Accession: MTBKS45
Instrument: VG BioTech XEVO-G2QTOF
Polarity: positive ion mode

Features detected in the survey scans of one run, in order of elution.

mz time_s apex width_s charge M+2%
128.951 305 3.1e2 3 - -
154.989 305 3.4e2 1 - -
225.149 306 3.9e2 3 - -
207.140 306 3.1e2 2 - -
184.986 306 2.7e2 1 - -
130.970 306 3.6e2 1 - -
113.963 306 2.7e2 5 - -
620.285 306 4.8e2 1 - -
199.988 307 2.7e2 2 - -
619.280 307 6.2e2 3 1 -
619.262 307 4.7e2 2 1 -
192.051 307 4.4e2 2 - -
573.269 307 3.8e2 2 - -
512.209 307 2.9e2 2 - -
158.002 309 4.3e2 1 - -
619.274 309 2.8e2 1 - -
156.965 309 2.8e2 1 - -
128.951 309 4.0e2 1 - -
335.062 310 4.4e2 2 - -
171.149 310 5.6e2 3 - -
141.957 310 3.2e2 2 - -
207.063 310 3.1e2 1 - -
355.117 310 3.0e2 2 - -
171.995 310 3.2e2 2 - -
111.522 310 2.8e2 1 - -
159.961 310 2.7e2 1 - -
159.964 311 3.4e2 1 - -
182.990 311 3.0e2 1 - -
205.122 312 2.7e2 1 - -
182.985 312 4.4e2 3 - -
191.144 312 4.8e2 1 - -
158.003 313 4.0e2 3 - -
158.005 313 4.6e2 1 - -
199.988 313 4.4e2 2 - -
128.952 313 3.6e2 1 - -
207.066 313 2.9e2 3 - -
169.978 313 2.8e2 4 - -
171.992 313 2.7e2 1 - -
128.953 314 2.8e2 1 - -
158.002 315 3.4e2 1 - -
158.004 316 3.7e2 1 - -
171.149 316 2.7e2 1 - -
199.988 316 3.3e2 2 - -
336.109 316 4.5e2 1 - -
184.984 317 2.8e2 2 - -
543.209 317 4.6e2 1 - -
171.993 317 4.0e2 0 - -
575.179 317 6.1e2 2 - -
207.066 318 4.4e2 3 - -
138.126 318 3.8e2 1 - -
451.075 318 4.1e2 1 - -
130.006 318 3.8e2 1 - -
252.108 318 3.1e2 1 - -
202.128 318 4.2e2 3 - -
218.105 319 3.0e2 2 - -
575.167 319 3.2e2 1 - -
237.117 319 2.9e2 1 - -
451.079 319 4.4e2 1 - -
156.967 319 3.0e2 3 - -
110.522 319 2.9e2 1 - -
252.112 319 3.7e2 1 - -
158.005 319 3.0e2 1 - -
182.983 319 3.1e2 2 - -
154.993 320 2.9e2 1 - -
171.992 320 2.8e2 1 - -
141.960 320 4.2e2 1 - -
171.150 320 3.1e2 3 - -
159.968 321 3.3e2 2 - -
182.986 321 3.8e2 2 - -
199.992 321 3.4e2 1 - -
128.951 321 4.6e2 1 - -
169.978 321 3.1e2 3 - -
543.207 321 2.8e2 1 - -
154.989 322 3.9e2 0 - -
199.989 322 4.6e2 2 - -
182.985 323 4.5e2 1 - -
141.959 323 4.4e2 2 - -
575.175 323 4.0e2 2 - -
184.989 323 3.6e2 1 - -
113.967 323 3.0e2 1 - -
171.994 324 4.3e2 1 - -
128.949 324 3.0e2 1 - -
207.065 324 2.7e2 2 - -
503.319 325 3.2e2 2 - -
137.988 325 2.8e2 1 - -
543.223 325 4.4e2 2 - -
184.987 325 3.4e2 2 - -
182.987 326 4.5e2 1 - -
199.988 326 3.8e2 1 - -
544.218 326 2.6e2 1 - -
141.957 327 2.7e2 1 - -
158.003 327 4.2e2 5 - -
189.090 327 2.8e2 1 - -
130.963 327 3.3e2 1 - -
137.991 327 2.9e2 0 - -
182.983 327 3.3e2 2 - -
113.964 327 3.2e2 1 - -
169.979 327 3.0e2 1 - -
179.107 328 5.7e2 3 - -
279.094 328 2.6e2 1 - -
133.101 328 4.3e2 1 - -
192.147 328 3.0e2 2 - -
581.168 329 5.2e2 1 - -
596.114 329 4.8e2 2 - -
565.182 329 2.7e2 1 - -
199.989 329 4.5e2 2 - -
403.173 329 3.2e2 2 - -
526.208 329 2.7e2 1 1 -
130.050 329 2.7e2 1 - -
597.126 329 3.6e2 2 - -
156.964 329 3.4e2 0 - -
507.185 330 2.7e2 1 - -
141.959 330 4.6e2 2 - -
111.521 330 2.7e2 1 - -
421.196 330 3.5e2 1 - -
171.152 330 2.6e2 1 - -
182.987 330 4.2e2 1 - -
421.182 330 3.8e2 1 - -
596.121 330 4.6e2 1 - -
171.994 330 3.2e2 2 - -
421.187 331 3.0e2 1 - -
137.987 331 2.9e2 3 - -
543.199 331 3.2e2 1 - -
156.965 331 2.6e2 1 - -
182.985 332 4.1e2 3 - -
182.988 332 3.1e2 1 - -
525.202 332 2.8e2 1 1 -
171.995 332 3.7e2 4 - -
199.992 332 3.4e2 1 - -
158.003 332 5.1e2 1 - -
128.949 332 2.9e2 2 - -
159.967 333 3.2e2 1 - -
141.961 333 2.8e2 1 - -
113.962 333 4.4e2 0 - -
199.988 333 4.2e2 2 - -
559.199 334 4.4e2 2 1 -
128.951 334 3.4e2 1 - -
191.146 334 2.7e2 1 - -
171.150 334 2.8e2 1 - -
559.207 335 4.2e2 1 - -
176.972 335 3.1e2 1 - -
137.990 335 2.8e2 1 - -
184.986 336 4.2e2 1 - -
182.986 336 4.8e2 1 - -
158.003 337 4.1e2 1 - -
154.990 337 4.0e2 3 - -
113.963 337 3.1e2 1 - -
171.996 338 3.1e2 1 - -
146.065 338 3.1e2 1 - -
110.520 338 3.0e2 1 - -
137.986 338 3.0e2 2 - -
171.992 338 3.7e2 2 - -
113.963 338 2.9e2 3 - -
130.007 338 2.9e2 1 - -
154.992 339 3.5e2 2 - -
169.980 339 3.0e2 1 - -
159.965 339 2.8e2 1 - -
141.958 340 5.2e2 7 - -
128.950 340 3.2e2 3 - -
191.140 340 3.3e2 1 - -
169.976 340 3.0e2 1 - -
171.992 340 3.4e2 2 - -
171.152 341 3.3e2 2 - -
159.966 341 3.1e2 1 - -
191.141 341 4.4e2 1 - -
663.257 341 3.2e2 3 - -
663.266 341 3.8e2 1 - -
191.143 342 2.6e2 1 - -
137.987 342 2.9e2 1 - -
156.966 342 3.1e2 0 - -
113.964 343 2.9e2 2 - -
154.988 343 2.8e2 1 - -
156.965 343 2.7e2 1 - -
169.977 344 3.1e2 2 - -
154.991 344 4.6e2 2 - -
128.951 344 3.7e2 3 - -
184.986 345 2.8e2 1 - -
137.988 345 2.7e2 2 - -
130.008 345 2.8e2 1 - -
171.151 346 2.7e2 1 - -
199.992 347 3.0e2 1 - -
111.521 347 2.9e2 2 - -
159.970 347 2.8e2 1 - -
184.983 348 3.0e2 1 - -
158.003 349 3.8e2 4 - -
182.983 349 3.3e2 1 - -
199.988 349 4.4e2 2 - -
113.964 349 3.8e2 1 - -
159.964 350 3.8e2 2 - -
141.956 350 3.1e2 1 - -
199.989 351 3.3e2 1 - -
139.989 351 2.9e2 1 - -
169.978 351 3.0e2 5 - -
199.985 352 2.8e2 1 - -
159.963 353 3.5e2 1 - -
128.951 353 4.2e2 6 - -
154.990 353 3.8e2 2 - -
159.966 354 2.8e2 2 - -
110.519 354 2.8e2 1 - -
171.992 354 4.1e2 3 - -
